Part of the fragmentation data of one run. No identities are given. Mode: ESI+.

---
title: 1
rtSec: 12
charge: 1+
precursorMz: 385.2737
mzs: [67.0544,69.0700,71.0857,81.0700,83.0856,93.0703,95.0856,105.0700,107.0857,109.0650,109.1012,119.0856,121.1013,123.1170,133.1019,135.1167,145.1012,147.1171,149.1324,159.1172,161.1324,163.1483,173.1326,175.1482,185.1325,231.1385,367.2632,385.2705]
intensities: [29.9,34.4,23.0,64.0,35.6,43.3,82.8,36.2,68.3,34.4,60.0,45.0,54.9,25.5,44.0,50.1,25.1,41.5,38.3,41.1,30.4,27.6,25.1,22.2,22.9,25.6,76.3,100.0]

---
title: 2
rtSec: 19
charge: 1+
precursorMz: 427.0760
mzs: [69.0702,98.9756,116.9860,123.0554,143.0018,158.9967,161.0126,162.9915,170.9964,177.0066,182.9965,189.0072,201.0070,213.0065,219.0177,231.0180,237.0287,243.0174,261.0284,262.0312,265.0232,273.0284,279.0389,291.0399,321.0495,349.2525,367.2625,427.0764]
intensities: [4.5,6.5,5.2,8.0,6.0,14.4,5.5,5.6,25.0,11.3,12.6,20.9,32.9,5.2,25.8,6.5,11.9,26.9,100.0,4.8,8.7,8.3,41.9,13.0,20.9,10.6,10.5,11.8]

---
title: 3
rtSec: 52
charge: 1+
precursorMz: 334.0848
mzs: [158.9740,176.9845,252.0310,270.0424,271.0450,288.0530,289.0560,293.0584,294.0626,311.0689,334.0844]
intensities: [9.3,4.0,5.9,72.9,5.2,80.4,6.4,100.0,9.3,24.7,6.3]

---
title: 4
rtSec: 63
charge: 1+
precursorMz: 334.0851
mzs: [158.9740,176.9844,252.0308,270.0424,271.0450,288.0530,289.0559,293.0583,294.0621,311.0689,334.0851]
intensities: [9.7,4.9,8.2,77.1,5.4,85.1,6.8,100.0,9.0,27.4,5.5]

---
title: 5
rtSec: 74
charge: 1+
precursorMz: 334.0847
mzs: [139.0391,158.9741,176.9847,252.0314,270.0424,271.0459,288.0530,289.0566,293.0583,294.0622,311.0689,334.0854]
intensities: [3.8,8.1,4.6,7.3,69.6,4.9,79.5,6.2,100.0,8.1,24.8,5.9]

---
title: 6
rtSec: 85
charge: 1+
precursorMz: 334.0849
mzs: [158.9739,176.9843,252.0311,270.0423,271.0450,288.0529,289.0560,293.0583,294.0625,311.0687,334.0846]
intensities: [9.4,4.4,8.2,75.4,5.4,86.1,7.3,100.0,9.4,25.1,6.5]

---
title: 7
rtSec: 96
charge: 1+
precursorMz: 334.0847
mzs: [158.9739,176.9843,252.0310,270.0423,271.0455,288.0529,289.0562,293.0582,294.0627,311.0687,334.0854]
intensities: [10.5,5.4,7.5,78.1,5.3,88.9,6.1,100.0,8.4,25.0,5.2]

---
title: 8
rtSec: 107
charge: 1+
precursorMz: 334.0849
mzs: [158.9739,176.9843,252.0310,270.0424,271.0454,288.0530,289.0566,293.0583,294.0626,311.0689,334.0852]
intensities: [9.5,3.7,6.4,66.0,4.9,76.9,6.3,100.0,7.8,25.1,5.8]

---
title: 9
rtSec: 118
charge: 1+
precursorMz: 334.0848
mzs: [121.0285,139.0726,158.9739,176.9846,252.0308,270.0424,271.0454,288.0529,289.0561,293.0583,294.0622,311.0689,334.0849]
intensities: [7.6,3.0,9.5,4.3,8.2,78.2,5.2,89.2,7.4,100.0,8.8,22.7,5.8]

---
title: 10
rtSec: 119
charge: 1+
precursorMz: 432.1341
mzs: [56.9649,95.0496,121.0283,122.0317,161.1325,170.1174,182.1171,214.1072,215.1100,229.0751,235.0293,236.0586,253.0376,253.1958,254.0433,254.0703,260.9463,271.2057,272.0808,290.0910,413.2905,414.3029,432.1338]
intensities: [4.1,3.1,51.9,3.1,4.5,3.8,4.6,20.2,9.0,5.8,3.1,3.6,4.4,11.9,3.4,11.1,3.2,30.7,100.0,31.2,17.2,4.8,9.7]

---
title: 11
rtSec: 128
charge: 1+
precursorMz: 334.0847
mzs: [121.0285,139.0728,158.9740,176.9845,252.0306,270.0424,271.0448,288.0529,289.0566,293.0583,294.0624,311.0689,334.0844]
intensities: [9.0,8.1,8.2,4.0,6.5,64.3,4.8,72.6,5.6,100.0,9.0,23.6,6.1]

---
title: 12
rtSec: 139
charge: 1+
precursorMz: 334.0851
mzs: [121.0285,139.0728,158.9740,176.9846,252.0312,270.0424,271.0453,288.0530,289.0560,293.0584,294.0625,311.0688,334.0851]
intensities: [6.0,11.9,8.7,5.1,8.2,72.0,6.3,85.6,7.0,100.0,8.2,24.1,6.8]

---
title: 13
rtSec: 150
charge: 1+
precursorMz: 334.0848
mzs: [95.0492,121.0648,158.9740,176.9845,252.0308,270.0424,271.0457,288.0530,289.0565,293.0584,294.0622,311.0690,334.0851]
intensities: [3.8,10.2,9.4,4.2,7.6,73.4,5.4,84.0,6.3,100.0,9.2,24.8,8.2]

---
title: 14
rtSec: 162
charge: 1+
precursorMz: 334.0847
mzs: [158.9737,176.9846,252.0312,257.0802,269.0106,270.0135,270.0418,271.0450,287.0212,288.0528,289.0549,292.0268,293.0327,293.0581,294.0619,311.0688,334.0851]
intensities: [8.6,3.3,6.8,3.2,25.2,7.6,63.8,4.7,8.3,73.7,5.5,9.2,4.2,100.0,9.9,27.7,10.1]

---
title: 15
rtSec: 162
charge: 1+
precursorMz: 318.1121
mzs: [55.9347,102.0916,122.0716,139.0727,151.0728,191.9870,253.0384,253.9878,254.0413,254.0700,259.0565,271.0490,272.0538,272.0805,273.0839,277.0685,278.0491,290.0912,291.1272,295.0959]
intensities: [3.6,5.9,3.7,3.2,3.9,3.1,26.0,7.0,6.2,10.2,3.0,19.3,5.4,100.0,7.4,7.4,5.9,29.0,5.6,9.3]

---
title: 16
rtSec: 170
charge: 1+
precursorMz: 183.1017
mzs: [85.0284,93.0699,95.0492,95.0855,111.0441,113.0234,113.9638,119.0856,123.0441,123.0803,124.0473,125.0598,131.9743,137.0962,139.0755,140.0469,141.0549,141.9586,155.0703,159.9692,165.0910,166.0853,167.0703,183.1041]
intensities: [4.1,3.8,41.2,5.0,6.0,9.3,14.3,3.7,95.7,6.8,5.0,12.3,5.0,5.2,14.8,17.2,5.7,4.1,32.8,4.9,8.5,3.5,8.9,100.0]

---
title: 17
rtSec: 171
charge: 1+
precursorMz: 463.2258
mzs: [122.0600,205.0811,237.1073,249.1072,250.1102,463.2260]
intensities: [4.4,20.6,12.4,100.0,5.7,15.4]

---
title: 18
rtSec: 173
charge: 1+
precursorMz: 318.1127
mzs: [86.0964,102.0914,136.0758,151.0726,163.0727,165.0883,181.0835,188.0713,195.0991,205.0976,225.1095,254.0689,272.0806,273.0852,277.1542,278.0501,290.0912,295.0963]
intensities: [12.8,3.4,4.9,6.5,36.5,3.6,9.0,5.8,10.4,3.6,25.0,11.6,100.0,5.0,5.9,4.7,27.2,13.1]

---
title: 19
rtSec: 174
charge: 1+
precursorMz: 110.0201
mzs: [55.0546,67.0544,77.9987,81.0699,82.0651,83.0491,87.0041,88.0041,92.0495,96.0093]
intensities: [3.4,10.7,8.9,4.0,3.7,4.1,100.0,3.1,3.6,11.5]

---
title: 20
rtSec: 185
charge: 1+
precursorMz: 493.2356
mzs: [139.0727,151.0727,173.0546,205.0809,217.0808,237.1071,249.1071,250.1099,261.1071,279.1175,281.1331,293.1335,399.1716,431.1985,432.1998,463.2249,493.2412]
intensities: [4.1,8.3,8.4,18.5,8.8,4.8,100.0,4.8,8.8,13.1,9.9,5.1,3.5,40.9,4.8,19.2,3.5]

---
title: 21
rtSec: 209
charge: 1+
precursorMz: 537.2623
mzs: [151.0727,205.0809,217.0810,237.1073,249.1071,261.1071,281.1335,293.1334,323.1440,325.1595,337.1593,338.1622,475.2249,476.2271,507.2511,508.2542]
intensities: [8.8,24.3,8.0,10.4,60.7,49.7,6.2,34.3,4.6,18.1,45.3,4.5,100.0,10.9,29.3,3.4]

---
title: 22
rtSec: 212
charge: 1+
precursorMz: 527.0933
mzs: [153.0884,153.9635,169.9771,171.9740,173.0547,173.9720,205.0809,206.0842,229.9472,343.9903,344.9902,495.0669,527.0932]
intensities: [4.9,6.1,5.1,11.2,9.5,3.7,100.0,3.1,4.0,7.7,4.4,19.1,60.3]

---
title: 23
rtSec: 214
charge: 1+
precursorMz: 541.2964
mzs: [151.0728,163.0724,165.0884,177.0883,195.0990,207.0989,208.1023,227.1252,239.1251,253.1409,269.1360,283.1514,284.1545,301.1618,315.1775]
intensities: [9.6,6.0,26.7,84.0,34.2,100.0,4.9,7.2,5.5,5.0,4.3,68.1,4.2,21.3,8.1]

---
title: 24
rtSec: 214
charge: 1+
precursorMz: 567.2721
mzs: [84.0809,173.0546,205.0809,217.0810,237.1071,249.1072,261.1071,281.1331,293.1334,325.1596,337.1594,338.1622,369.1855,443.1986,475.2249,476.2274,505.2355,507.2510,508.2530,519.2510,537.2631]
intensities: [3.5,3.0,11.9,7.9,7.8,52.6,40.0,4.3,21.8,11.1,45.1,3.3,5.1,18.4,100.0,11.7,14.1,31.7,3.9,6.2,6.3]

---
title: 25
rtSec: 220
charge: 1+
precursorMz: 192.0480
mzs: [107.0490,151.0213,167.9768,174.0550,192.0480]
intensities: [2.2,6.3,0.6,8.1,100.0]

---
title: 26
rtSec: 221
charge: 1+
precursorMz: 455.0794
mzs: [259.0750,287.0703,288.0752,303.0656,305.0800,307.0601,315.0652,316.0719,317.0769,333.0757,413.2663,437.0688,455.0778]
intensities: [4.1,100.0,15.1,3.8,3.1,7.7,80.2,42.2,5.3,14.2,7.7,4.2,4.2]

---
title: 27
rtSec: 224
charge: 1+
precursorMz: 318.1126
mzs: [121.0646,123.1163,134.0602,137.0596,148.0761,151.0735,161.0967,163.0728,165.0658,181.0846,195.0994,204.1019,225.1096,229.0747,236.0583,254.0693,259.9924,272.0807,273.0834,276.9959,290.0912,295.0966]
intensities: [3.6,3.1,7.0,3.0,3.3,7.0,3.1,17.7,13.6,3.6,4.2,25.3,4.0,3.5,3.8,11.2,5.7,100.0,7.3,22.1,30.2,17.7]

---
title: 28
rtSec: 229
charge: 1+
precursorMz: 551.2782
mzs: [205.0809,237.1070,249.1071,293.1333,325.1594,337.1594,338.1623,369.1855,551.2777]
intensities: [14.4,4.5,30.4,28.2,24.7,100.0,7.8,24.1,44.5]

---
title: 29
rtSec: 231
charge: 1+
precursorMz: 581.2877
mzs: [173.0547,205.0808,249.1072,261.1071,262.1108,281.1337,293.1333,325.1592,337.1593,338.1609,369.1853,519.2512,520.2535,551.2779,552.2802,581.2935]
intensities: [6.2,17.5,59.6,58.5,3.5,3.1,44.9,15.8,82.0,6.8,28.0,100.0,10.3,34.1,4.5,4.0]

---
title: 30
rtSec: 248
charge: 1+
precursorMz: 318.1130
mzs: [164.0706,165.0660,229.0748,236.0577,254.0698,272.0807,273.0839,276.9963,277.0860,290.0913,295.0964]
intensities: [3.3,3.1,3.3,3.4,12.1,100.0,6.1,3.9,3.2,29.9,18.6]

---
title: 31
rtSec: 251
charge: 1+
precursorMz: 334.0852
mzs: [99.0441,123.0803,132.0444,148.0394,150.0549,158.9739,176.9844,184.0758,194.0450,202.0863,220.0968,252.0313,270.0423,271.0451,273.0756,288.0529,289.0553,293.0582,294.0610,311.0687,334.0847]
intensities: [4.8,5.9,5.7,4.7,11.5,7.5,3.4,4.5,7.4,12.7,19.4,5.4,60.2,4.2,5.7,67.1,5.1,100.0,8.9,23.3,22.7]

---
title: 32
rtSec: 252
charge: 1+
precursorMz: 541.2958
mzs: [165.0885,177.0884,178.0926,195.0991,207.0990,208.1024,227.1251,253.1407,269.1355,283.1515,284.1542,301.1620,315.1782]
intensities: [12.2,87.9,3.3,19.8,100.0,4.4,3.6,4.7,3.9,60.4,3.6,16.0,4.6]

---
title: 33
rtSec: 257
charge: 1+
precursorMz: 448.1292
mzs: [146.0337,147.0437,204.0758,224.1005,278.9819,334.9940,336.0038,345.0163,348.1087,349.1158,350.0547,374.0568,392.0664,393.0694,417.1792,419.2261,431.2260,448.1293]
intensities: [3.4,4.3,9.4,15.5,4.3,3.1,25.9,10.7,9.0,4.0,5.7,6.2,100.0,12.9,7.2,4.5,5.3,49.5]

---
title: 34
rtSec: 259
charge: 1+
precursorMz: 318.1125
mzs: [236.0587,254.0700,272.0807,273.0824,276.9966,277.0877,290.0912,295.0964]
intensities: [3.6,12.0,100.0,7.0,3.2,4.3,28.4,22.0]

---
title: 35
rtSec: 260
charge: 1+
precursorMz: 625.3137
mzs: [177.0883,207.0987,217.0808,249.1070,250.1096,261.1071,279.1169,293.1335,337.1592,338.1629,367.1696,369.1853,370.1875,399.1956,531.2509,563.2766,564.2783,595.3032,596.3056,625.3117]
intensities: [4.1,5.9,33.6,97.9,4.3,22.1,3.7,10.7,100.0,7.9,18.7,50.0,3.8,9.0,13.4,91.9,11.7,42.8,6.8,11.4]

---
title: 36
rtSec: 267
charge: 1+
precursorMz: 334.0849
mzs: [86.0956,128.1072,134.0965,158.9739,176.9844,180.1020,252.0309,257.0811,259.0597,270.0424,271.0451,288.0530,289.0537,293.0583,294.0616,311.0689,334.0847]
intensities: [5.1,4.9,27.0,8.4,3.9,31.4,6.3,3.7,6.1,60.4,4.8,64.2,6.4,100.0,9.6,24.2,31.1]

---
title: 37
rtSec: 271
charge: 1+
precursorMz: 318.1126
mzs: [134.0963,163.0727,236.0584,254.0699,259.0601,272.0806,273.0836,277.0872,290.0911,295.0963,313.1073]
intensities: [3.2,5.1,4.1,9.5,15.0,100.0,6.1,4.1,29.2,21.1,3.5]

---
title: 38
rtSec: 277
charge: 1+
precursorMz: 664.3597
mzs: [163.0724,177.0548,177.0881,207.0991,231.0650,283.1513,298.1437,326.1393,340.1542,358.1651,381.1791,383.1421,394.2018,439.1968,453.2383,461.2429,478.2690,489.2382,495.2655,496.2739,506.2637,508.2711,550.2914,551.2927,560.2761,578.2863,592.3378,664.3598]
intensities: [1.0,1.1,1.8,2.4,1.1,1.0,1.0,0.8,8.1,4.8,0.9,1.4,1.1,1.4,1.9,2.1,4.0,0.8,3.0,1.3,2.8,0.9,12.3,1.9,1.1,3.6,0.9,100.0]

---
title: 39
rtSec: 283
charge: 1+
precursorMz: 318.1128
mzs: [175.0388,254.0696,272.0807,273.0836,287.0188,290.0912,295.0966,305.0292]
intensities: [6.7,9.4,72.7,4.0,100.0,19.6,16.6,23.3]

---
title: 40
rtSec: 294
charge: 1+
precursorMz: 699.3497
mzs: [177.0883,185.0551,207.0991,217.0814,261.1072,262.1095,293.1334,325.1595,337.1595,338.1617,367.1688,369.1856,370.1889,575.2772,607.3033,608.3058,637.3135,639.3290,651.3305,669.3398]
intensities: [4.3,4.5,4.9,3.9,58.1,3.5,41.3,12.1,100.0,9.0,5.7,54.2,4.8,13.0,50.0,8.6,8.9,9.4,7.0,4.8]

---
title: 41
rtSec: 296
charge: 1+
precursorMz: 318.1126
mzs: [58.0654,236.0585,254.0696,272.0807,273.0845,276.9958,277.0865,287.0187,290.0912,295.0963,305.0297,318.1105]
intensities: [16.2,3.7,11.0,100.0,6.1,3.1,4.7,16.7,30.7,24.1,3.5,4.1]

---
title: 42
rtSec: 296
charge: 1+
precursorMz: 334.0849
mzs: [158.9738,163.0728,176.9844,252.0308,257.0804,270.0423,271.0449,288.0529,289.0560,293.0583,294.0608,311.0689,334.0843]
intensities: [6.8,3.5,3.4,6.4,4.0,53.9,4.3,63.6,4.0,100.0,9.3,23.9,29.6]

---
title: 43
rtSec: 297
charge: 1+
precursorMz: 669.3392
mzs: [261.1071,293.1334,325.1593,326.1626,337.1594,338.1624,607.3035,608.3044,639.3292,640.3299]
intensities: [20.5,32.5,54.5,4.9,100.0,7.9,27.6,4.3,20.9,3.1]

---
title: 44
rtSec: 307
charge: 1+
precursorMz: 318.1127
mzs: [135.0806,161.0961,173.0964,209.1173,229.0748,236.0580,254.0697,272.0807,273.0836,277.0874,287.0187,290.0912,295.0966,313.1068,318.1130]
intensities: [13.2,4.9,3.0,13.1,3.3,4.2,12.1,100.0,6.5,5.4,7.5,27.0,25.6,3.3,5.1]

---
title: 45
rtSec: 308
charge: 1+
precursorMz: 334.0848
mzs: [158.9741,176.9844,252.0310,257.0808,270.0424,271.0449,288.0530,289.0560,293.0582,294.0614,311.0687,334.0841]
intensities: [7.6,4.2,7.4,6.1,62.8,4.8,71.3,5.8,100.0,8.9,24.2,38.4]

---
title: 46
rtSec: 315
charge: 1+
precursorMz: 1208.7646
mzs: [601.4047,602.3517,603.3552,629.3985,630.4018]
intensities: [3.7,100.0,14.1,84.8,12.8]

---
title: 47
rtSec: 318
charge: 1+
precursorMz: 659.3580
mzs: [163.0726,177.0883,178.0924,207.0988,208.1021,239.1250,253.1406,269.1357,283.1512,284.1538,301.1617,377.2141,597.3209]
intensities: [16.4,89.8,3.5,100.0,4.8,9.1,9.0,10.0,45.6,3.2,10.6,3.2,3.2]

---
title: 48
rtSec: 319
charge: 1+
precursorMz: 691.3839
mzs: [163.0726,177.0884,178.0921,207.0989,208.1018,237.1094,239.1253,253.1411,269.1347,283.1514,284.1536,301.1620,377.2147]
intensities: [14.8,76.6,3.1,100.0,4.9,3.8,8.3,11.7,7.1,49.5,4.1,12.9,5.5]

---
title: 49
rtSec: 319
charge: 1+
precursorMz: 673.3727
mzs: [177.0883,178.0927,207.0990,208.1022,253.1411,283.1514,284.1539,301.1617,377.2141]
intensities: [100.0,3.6,97.9,4.7,4.9,47.7,3.9,10.8,3.7]

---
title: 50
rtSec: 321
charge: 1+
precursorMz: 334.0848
mzs: [158.9741,176.9846,252.0308,257.0815,270.0424,271.0459,288.0529,289.0536,293.0583,294.0614,311.0689,334.0844]
intensities: [8.1,3.6,5.0,6.2,62.3,4.5,66.0,8.6,100.0,9.4,24.5,34.4]

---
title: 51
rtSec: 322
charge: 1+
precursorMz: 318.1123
mzs: [60.0447,236.0575,254.0697,272.0807,273.0845,277.0876,277.1768,287.0181,290.0911,295.0964,313.1056,318.1122]
intensities: [8.7,4.4,12.0,100.0,6.0,6.3,6.7,3.8,28.7,28.3,3.5,3.3]

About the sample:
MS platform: Q Exactive
Run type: blank
Method: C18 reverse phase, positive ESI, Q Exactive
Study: Chemical and Genetic Fungal Diversity
